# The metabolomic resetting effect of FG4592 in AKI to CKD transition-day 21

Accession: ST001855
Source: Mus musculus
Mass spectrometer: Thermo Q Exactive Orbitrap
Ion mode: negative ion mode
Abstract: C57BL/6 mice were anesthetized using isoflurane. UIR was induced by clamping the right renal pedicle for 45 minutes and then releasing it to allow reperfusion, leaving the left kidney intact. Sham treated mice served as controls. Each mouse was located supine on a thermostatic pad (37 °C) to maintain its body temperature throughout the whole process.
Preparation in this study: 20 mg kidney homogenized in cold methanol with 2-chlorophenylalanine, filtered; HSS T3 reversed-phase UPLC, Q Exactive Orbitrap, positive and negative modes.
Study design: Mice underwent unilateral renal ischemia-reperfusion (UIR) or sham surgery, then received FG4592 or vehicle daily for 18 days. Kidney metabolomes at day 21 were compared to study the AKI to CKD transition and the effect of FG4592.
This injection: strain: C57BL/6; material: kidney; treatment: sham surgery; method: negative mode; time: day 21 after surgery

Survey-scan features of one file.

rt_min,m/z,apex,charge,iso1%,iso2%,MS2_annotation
4.50,103.039,1.8e6,-,-,-,
4.55,158.977,2.7e6,-,-,-,
4.57,103.039,1.9e6,-,-,-,
4.57,128.034,1.8e6,-,-,-,
4.61,89.023,2.1e6,-,-,-,
4.62,158.977,2.6e6,-,-,-,
4.62,103.039,1.7e6,-,-,-,
4.65,158.977,2.4e6,-,-,-,
4.70,89.023,2.3e6,-,-,-,
4.71,103.039,1.8e6,-,-,-,C4H7O3-
4.72,158.977,2.5e6,-,-,-,
4.73,89.023,2.8e6,-,-,-,
4.73,103.039,2.0e6,-,-,-,C4H7O3-
4.76,89.023,2.6e6,-,-,-,
4.80,158.977,2.2e6,-,-,-,
4.80,128.034,1.8e6,-,-,-,C5H6NO3-
4.83,103.039,2.0e6,-,-,-,
4.86,158.977,2.1e6,-,-,-,
4.91,158.977,2.3e6,-,-,-,
4.99,158.977,2.1e6,-,-,-,
5.03,89.023,2.6e6,-,-,-,
5.03,130.086,9.4e5,-,-,-,
5.07,103.039,2.0e6,-,-,-,C4H7O3-
5.09,134.046,3.8e6,1,6,-,
5.10,158.081,9.6e5,-,-,-,
5.12,267.074,3.3e7,1,11,1,
5.12,535.155,9.6e5,1,26,5,
5.17,158.977,1.8e6,-,-,-,
5.19,282.085,8.6e6,1,10,1,
5.19,130.086,9.5e5,-,-,-,
5.25,158.977,1.7e6,-,-,-,
5.25,158.081,9.8e5,-,-,-,
5.25,130.086,9.4e5,-,-,-,
5.29,130.086,1.0e6,-,-,-,
5.29,160.896,2.2e6,1,2,1,
5.32,162.893,2.1e6,-,-,-,
5.32,283.069,1.2e6,1,11,-,
5.34,116.906,2.8e6,1,1,104,
5.34,174.955,1.0e6,-,-,-,
5.34,103.039,2.0e6,-,-,-,
5.39,89.023,2.6e6,-,-,-,
5.40,103.039,2.2e6,-,-,-,
5.42,130.086,9.9e5,-,-,-,
5.47,164.071,2.1e7,1,10,-,C9H10NO2-
5.47,103.039,2.1e6,-,-,-,C4H7O3-
5.47,128.034,2.0e6,-,-,-,C5H6NO3-
5.47,130.086,1.1e6,-,-,-,
5.48,220.065,1.2e6,1,9,4,
5.50,283.069,3.2e6,1,10,-,
5.52,158.977,1.4e6,-,-,-,
5.56,103.039,2.0e6,-,-,-,C4H7O3-
5.56,89.023,2.5e6,-,-,-,
5.58,130.086,1.0e6,-,-,-,
5.62,103.039,1.9e6,-,-,-,
5.62,128.034,1.9e6,-,-,-,C5H6NO3-
5.66,103.039,1.9e6,-,-,-,
5.70,130.086,1.1e6,-,-,-,
5.76,128.034,2.0e6,-,-,-,
5.79,130.086,1.2e6,-,-,-,
5.81,312.095,1.7e7,1,12,1,C11H14N5O6-
5.81,178.050,7.6e6,-,-,-,
5.81,302.067,5.1e6,1,10,33,
5.81,134.046,4.0e6,1,6,-,
5.81,266.090,1.6e6,1,10,-,
5.81,329.085,1.0e6,1,13,-,
5.85,182.045,1.7e6,1,10,-,
5.85,158.977,1.4e6,-,-,-,
5.88,103.039,2.1e6,-,-,-,C4H7O3-
5.90,89.023,2.6e6,-,-,-,
5.90,130.086,1.2e6,-,-,-,
5.94,322.950,7.9e6,1,9,97,
5.94,326.944,2.5e6,1,8,10,
5.94,648.905,1.0e6,1,20,78,
5.97,128.034,2.0e6,-,-,-,C5H6NO3-
6.00,130.086,1.2e6,-,-,-,
6.00,158.977,1.2e6,-,-,-,
6.00,101.023,9.8e5,-,-,-,
6.04,130.086,1.2e6,-,-,-,
6.09,103.039,2.0e6,-,-,-,
6.10,89.023,2.6e6,-,-,-,
6.10,784.152,2.0e6,1,32,8,
6.10,130.086,1.2e6,-,-,-,
6.10,158.977,1.1e6,-,-,-,
6.14,128.034,1.9e6,-,-,-,
6.17,188.986,2.1e6,1,7,4,
6.18,130.086,1.2e6,-,-,-,
6.23,89.023,2.6e6,-,-,-,
6.28,128.034,2.0e6,1,7,-,
6.29,103.039,2.1e6,-,-,-,C4H7O3-
6.30,203.082,1.3e7,1,12,1,
6.31,202.108,3.6e6,1,9,1,
6.34,103.039,2.0e6,-,-,-,C4H7O3-
6.34,128.034,2.1e6,-,-,-,
6.34,158.977,9.8e5,-,-,-,
6.35,192.066,3.8e6,1,11,-,
6.42,89.023,2.5e6,-,-,-,
6.43,130.086,1.3e6,-,-,-,
6.45,198.032,2.6e7,1,10,32,C9H9ClNO2-
6.48,89.023,2.7e6,-,-,-,
6.48,103.039,2.2e6,-,-,-,
6.50,89.023,2.5e6,-,-,-,
6.50,101.023,9.5e5,-,-,-,
6.57,130.086,1.3e6,-,-,-,
6.59,172.990,4.3e6,1,7,5,
6.60,89.023,2.4e6,-,-,-,
6.60,103.039,2.1e6,-,-,-,C4H7O3-
6.64,130.086,1.3e6,-,-,-,
6.66,130.086,1.3e6,-,-,-,
6.76,197.048,1.0e6,1,6,5,
6.77,89.023,2.5e6,-,-,-,
6.77,103.039,2.2e6,-,-,-,C4H7O3-
6.77,128.034,2.1e6,-,-,-,
6.77,101.023,9.6e5,-,-,-,C4H5O3-
6.79,130.086,1.3e6,-,-,-,
6.83,236.093,1.6e6,1,13,-,C12H14NO4-
6.86,128.034,2.1e6,-,-,-,
6.87,172.097,1.2e6,1,9,-,
6.93,89.023,2.4e6,-,-,-,
6.95,103.039,2.0e6,-,-,-,
6.97,130.086,1.4e6,-,-,-,
7.02,103.039,2.0e6,-,-,-,C4H7O3-
7.03,128.034,2.1e6,-,-,-,
7.03,89.023,2.7e6,-,-,-,
7.08,212.002,2.8e6,1,8,4,
7.08,101.023,9.8e5,-,-,-,
7.11,128.034,2.1e6,-,-,-,
7.13,313.100,1.7e6,1,12,35,
7.13,130.086,1.4e6,-,-,-,
7.13,277.123,1.3e6,1,13,4,
7.13,340.119,1.2e6,1,11,5,
7.16,103.039,2.1e6,-,-,-,
7.18,89.023,2.5e6,-,-,-,
7.24,103.039,2.0e6,-,-,-,
7.25,128.034,2.1e6,-,-,-,
7.27,240.043,1.3e6,1,12,30,C11H11ClNO3-
7.37,89.023,2.5e6,-,-,-,
7.37,103.039,2.0e6,-,-,-,C4H7O3-
7.37,101.023,1.0e6,-,-,-,
7.38,130.086,1.5e6,-,-,-,
7.39,342.088,1.2e6,1,11,4,
7.45,103.039,2.1e6,-,-,-,C4H7O3-
7.46,89.023,2.3e6,-,-,-,
7.52,204.066,5.2e6,1,12,-,
7.52,103.039,2.1e6,-,-,-,
7.54,130.086,1.5e6,-,-,-,
7.55,128.034,2.2e6,-,-,-,
7.56,130.086,1.4e6,-,-,-,
7.59,421.137,9.6e5,1,21,3,C18H21N4O8-
7.64,130.086,1.4e6,-,-,-,
7.65,101.023,9.5e5,-,-,-,
7.66,89.023,2.2e6,-,-,-,
7.67,130.086,1.5e6,-,-,-,
7.68,128.034,2.2e6,-,-,-,
7.71,103.039,2.0e6,-,-,-,
7.76,101.023,9.7e5,-,-,-,
7.77,128.034,2.2e6,-,-,-,C5H6NO3-
7.77,103.039,2.2e6,-,-,-,C4H7O3-
7.78,130.086,1.5e6,-,-,-,
7.86,103.039,2.1e6,-,-,-,C4H7O3-
7.88,354.977,2.8e6,1,9,90,
7.88,346.945,2.7e6,1,8,45,
7.88,344.948,2.1e6,1,9,-,
7.90,355.111,1.0e6,1,16,34,
7.93,89.023,2.4e6,-,-,-,
7.93,149.993,1.1e6,-,-,-,
7.93,101.023,1.0e6,-,-,-,
7.97,89.023,2.4e6,-,-,-,
8.00,149.993,1.5e6,-,-,-,
8.00,101.023,9.6e5,-,-,-,
8.06,103.039,2.1e6,-,-,-,C4H7O3-
8.07,149.993,2.1e6,-,-,-,
8.08,128.034,2.2e6,-,-,-,C5H6NO3-
8.15,89.023,2.1e6,-,-,-,
8.16,149.993,2.5e6,-,-,-,
8.17,89.023,2.2e6,-,-,-,
8.22,149.993,2.7e6,-,-,-,
8.29,149.993,3.0e6,-,-,-,
8.35,89.023,2.2e6,-,-,-,
8.39,149.993,3.1e6,-,-,-,
8.41,121.028,1.1e6,1,8,-,
8.49,89.023,2.2e6,-,-,-,
8.50,128.034,2.4e6,-,-,-,C5H6NO3-
8.51,149.993,3.0e6,-,-,-,
8.56,128.034,2.2e6,-,-,-,C5H6NO3-
8.59,149.993,2.9e6,-,-,-,
8.59,134.893,1.4e6,-,-,-,
8.63,128.034,2.2e6,-,-,-,
8.63,383.212,2.2e6,1,19,4,
8.63,116.927,9.8e5,-,-,-,
8.64,89.023,2.1e6,-,-,-,
8.65,149.993,3.0e6,-,-,-,
8.75,149.993,2.8e6,-,-,-,
8.80,128.034,2.3e6,-,-,-,
8.81,89.023,2.2e6,-,-,-,
8.84,341.074,1.4e6,1,12,30,
8.84,305.097,1.1e6,1,13,-,
8.84,368.093,1.1e6,1,13,-,
8.84,351.103,1.1e6,1,14,-,
8.89,89.023,2.2e6,-,-,-,
8.90,149.993,3.0e6,-,-,-,
8.99,130.086,1.8e6,-,-,-,C6H12NO2-
8.99,111.019,1.2e6,-,-,-,
8.99,149.993,2.9e6,-,-,-,
9.03,89.023,2.1e6,-,-,-,
9.07,89.023,2.1e6,-,-,-,
9.09,383.212,3.6e6,1,19,4,
9.12,149.993,3.2e6,-,-,-,
9.13,321.044,3.5e6,1,16,4,
9.15,149.993,3.0e6,-,-,-,
9.22,89.023,2.1e6,-,-,-,
9.30,89.023,2.1e6,-,-,-,
9.37,89.023,2.0e6,-,-,-,
9.39,149.993,3.0e6,-,-,-,
9.52,149.993,2.9e6,-,-,-,
9.56,89.023,2.0e6,-,-,-,
9.64,89.023,2.0e6,-,-,-,
9.66,89.023,2.0e6,-,-,-,
9.71,149.993,3.0e6,-,-,-,
9.78,89.023,2.1e6,-,-,-,
9.80,141.923,9.4e5,-,-,-,
9.86,393.157,1.8e6,1,23,3,
9.86,144.044,1.0e6,-,-,-,
9.90,383.212,1.3e7,1,19,4,
9.96,89.023,1.9e6,-,-,-,
9.96,111.019,1.3e6,-,-,-,
9.96,141.923,1.1e6,-,-,-,
10.00,135.030,1.4e6,-,-,-,
10.04,89.023,1.9e6,-,-,-,
10.05,135.030,1.3e6,-,-,-,
10.05,136.891,9.7e5,-,-,-,
10.07,149.993,3.4e6,-,-,-,
10.10,141.923,1.1e6,-,-,-,
10.15,141.923,1.1e6,-,-,-,
10.18,383.212,1.7e6,1,19,4,
10.22,149.993,3.3e6,-,-,-,
10.22,136.891,1.1e6,-,-,-,
10.25,101.023,1.2e6,-,-,-,
10.28,138.019,9.9e5,1,8,3,
10.30,599.256,3.8e7,2,62,-,
10.30,622.259,6.0e6,2,64,-,
10.30,323.022,4.7e6,-,-,-,
10.30,287.045,3.1e6,-,-,-,
10.30,383.212,3.1e6,1,21,3,
10.30,333.051,2.8e6,1,13,8,
10.30,194.905,2.7e6,-,-,-,
10.30,325.019,2.0e6,-,-,-,
10.30,350.041,1.7e6,1,17,9,
10.33,393.157,5.4e6,1,21,-,
10.33,89.023,1.9e6,-,-,-,
10.33,383.128,1.8e6,1,21,33,
10.40,111.019,1.5e6,-,-,-,
10.40,614.262,1.0e6,2,62,-,
10.42,149.993,3.6e6,-,-,-,
10.42,135.030,1.4e6,-,-,-,C5H3N4O-
10.42,141.923,1.3e6,-,-,-,
10.44,394.228,3.9e6,1,21,3,
10.47,397.227,3.5e6,1,21,4,
10.48,136.890,1.3e6,-,-,-,
10.50,149.993,3.6e6,-,-,-,
10.53,89.023,1.8e6,-,-,-,
10.57,149.993,3.9e6,-,-,-,
10.57,111.019,1.4e6,-,-,-,
10.57,141.923,1.4e6,-,-,-,
10.58,136.891,1.5e6,-,-,-,
10.64,209.085,1.0e8,1,8,4,C8H17O4S-
10.64,197.808,1.7e6,-,-,-,
10.64,195.810,1.3e6,-,-,-,
10.64,309.011,1.2e6,-,-,-,
10.64,419.179,1.1e6,-,-,-,
10.64,441.161,1.0e6,1,23,-,
10.69,164.071,9.9e5,-,-,-,Phenylalanine; C9H11NO2 [M-H]-
10.71,141.923,1.4e6,1,1,-,
10.75,393.157,1.7e6,1,22,-,
10.77,109.003,1.1e6,-,-,-,
10.79,149.993,4.0e6,-,-,-,
10.79,233.085,3.9e6,1,10,4,
10.79,136.890,1.7e6,-,-,-,
10.83,421.188,3.7e7,1,24,4,
10.83,134.893,5.8e6,-,-,-,
10.83,411.159,4.1e6,1,24,29,
10.83,438.178,1.3e6,1,26,-,
10.83,475.108,1.0e6,-,-,-,
10.88,135.030,1.4e6,-,-,-,
10.88,365.201,1.1e6,1,19,-,
10.91,194.905,3.5e6,-,-,-,
10.91,128.034,2.7e6,-,-,-,C5H6NO3-
10.91,397.227,1.2e6,1,19,-,
10.96,350.201,1.2e6,1,17,-,
10.97,408.243,3.8e6,1,21,3,
10.97,621.250,2.8e6,2,61,-,
10.97,362.202,1.1e6,1,20,-,
10.98,598.248,2.1e8,2,59,-,
10.98,383.212,2.0e7,1,20,4,
10.98,353.201,1.6e7,1,18,4,
10.98,616.236,1.8e6,2,57,-,
11.01,442.228,3.1e6,1,26,-,
11.01,411.243,1.7e6,1,20,-,
11.03,223.101,1.7e6,1,11,-,
11.09,135.030,1.2e6,-,-,-,
11.12,136.890,1.9e6,-,-,-,
11.12,420.244,1.9e6,1,22,3,
11.12,350.201,1.2e6,1,16,4,
11.15,141.923,1.6e6,-,-,-,
11.16,149.993,4.4e6,-,-,-,
11.16,136.890,1.9e6,-,-,-,
11.16,89.023,1.8e6,-,-,-,
11.16,442.228,1.8e6,1,24,-,
11.16,135.030,1.4e6,-,-,-,
11.17,128.034,2.9e6,-,-,-,C5H6NO3-
11.17,111.019,1.5e6,-,-,-,
11.17,101.023,1.3e6,-,-,-,
11.21,136.890,1.9e6,-,-,-,
11.21,109.003,1.1e6,-,-,-,
11.27,333.208,5.7e6,1,22,3,
11.27,223.101,4.6e6,1,9,4,
11.27,293.177,1.1e6,1,18,-,
11.29,255.073,6.4e6,1,4,7,
11.31,599.256,4.6e6,2,60,-,
11.31,422.259,3.3e6,1,23,3,
11.32,134.893,7.4e6,-,-,-,
11.32,149.993,4.7e6,1,7,-,
11.32,141.923,1.7e6,-,-,-,
11.32,109.003,1.3e6,-,-,-,
11.34,434.259,1.5e6,1,22,-,
11.34,135.030,1.3e6,-,-,-,C5H3N4O-
11.37,149.993,4.5e6,-,-,-,
11.37,141.923,1.6e6,-,-,-,
11.39,223.101,8.0e6,1,10,4,C9H19O4S-
11.39,136.890,2.3e6,-,-,-,
11.39,181.071,1.9e6,-,-,-,C6H14O6 [M-H]-
11.41,253.112,3.4e7,1,11,4,
11.41,135.030,1.4e6,-,-,-,C5H3N4O-
11.41,164.071,1.1e6,-,-,-,Phenylalanine; C9H11NO2 [M-H]-
11.43,103.039,2.2e6,-,-,-,C4H7O3-
11.43,109.003,1.3e6,-,-,-,
11.46,235.101,1.6e7,1,11,4,
11.46,244.138,1.2e6,1,11,-,
11.48,598.248,2.0e7,2,59,-,
11.48,364.217,3.5e6,1,17,5,
11.48,397.227,3.4e6,1,20,3,
11.48,422.259,2.1e6,1,25,-,
11.48,448.275,1.0e6,1,27,-,
11.51,367.217,1.5e8,1,20,4,
11.51,735.442,6.7e6,1,38,13,
11.51,467.142,4.9e6,1,30,5,
11.51,434.259,3.3e6,1,20,-,
11.51,424.238,1.3e6,-,-,-,
11.53,103.039,2.1e6,-,-,-,C4H7O3-
11.56,376.217,2.2e6,1,21,-,
11.56,597.240,1.3e6,2,62,-,
11.56,164.071,1.0e6,-,-,-,Phenylalanine; C9H11NO2 [M-H]-
11.58,134.893,7.3e6,-,-,-,
11.58,149.993,4.8e6,-,-,-,
11.58,136.890,2.3e6,-,-,-,
11.58,141.923,1.7e6,-,-,-,
11.61,235.101,1.2e7,1,11,-,
11.63,364.217,2.4e6,1,19,-,
11.66,420.244,9.9e5,-,-,-,
11.69,620.261,2.7e8,2,65,-,
11.69,643.264,1.7e7,2,66,-,
11.69,259.101,6.2e6,1,13,-,
11.69,434.259,3.5e6,1,23,-,
11.69,638.249,1.4e6,2,66,-,
11.69,620.709,9.5e5,-,-,-,
11.76,411.243,2.5e6,1,20,2,
11.76,365.201,1.2e6,-,-,-,
11.79,194.905,4.5e6,-,-,-,
11.79,635.267,3.8e6,2,73,-,
11.79,376.217,1.8e6,1,20,4,
11.82,436.275,2.2e6,-,-,-,
11.82,103.039,2.0e6,-,-,-,C4H7O3-
11.84,448.275,4.7e6,1,24,3,
11.87,128.034,2.7e6,-,-,-,
11.87,378.233,2.4e6,1,19,4,
11.87,141.923,2.1e6,-,-,-,
11.89,136.890,2.6e6,-,-,-,
11.92,267.128,1.8e6,1,11,-,
11.95,109.003,1.6e6,-,-,-,
11.95,135.030,1.2e6,-,-,-,
11.99,237.117,5.4e6,1,10,4,
11.99,335.224,4.3e6,1,22,2,
12.02,381.233,1.7e7,1,20,4,
12.02,164.071,1.3e6,-,-,-,Phenylalanine; C9H11NO2 [M-H]-
12.04,134.893,9.0e6,-,-,-,
12.04,149.993,6.5e6,-,-,-,
12.04,111.019,1.6e6,-,-,-,
12.07,109.003,1.7e6,1,5,-,
12.10,478.295,2.0e6,1,26,-,
12.12,426.233,2.1e6,1,25,-,
12.12,351.222,1.7e6,1,19,-,
12.12,135.030,1.1e6,-,-,-,C5H3N4O-
12.15,462.291,1.8e6,-,-,-,
12.15,249.117,1.1e6,-,-,-,
12.17,261.117,4.6e6,-,-,-,
12.17,390.233,4.2e6,1,21,4,
12.17,608.238,1.5e6,2,51,-,
12.17,590.289,1.0e6,2,60,-,
12.20,590.251,2.6e8,2,62,-,
12.20,404.248,8.3e6,-,-,-,
12.20,613.253,8.1e6,2,66,-,
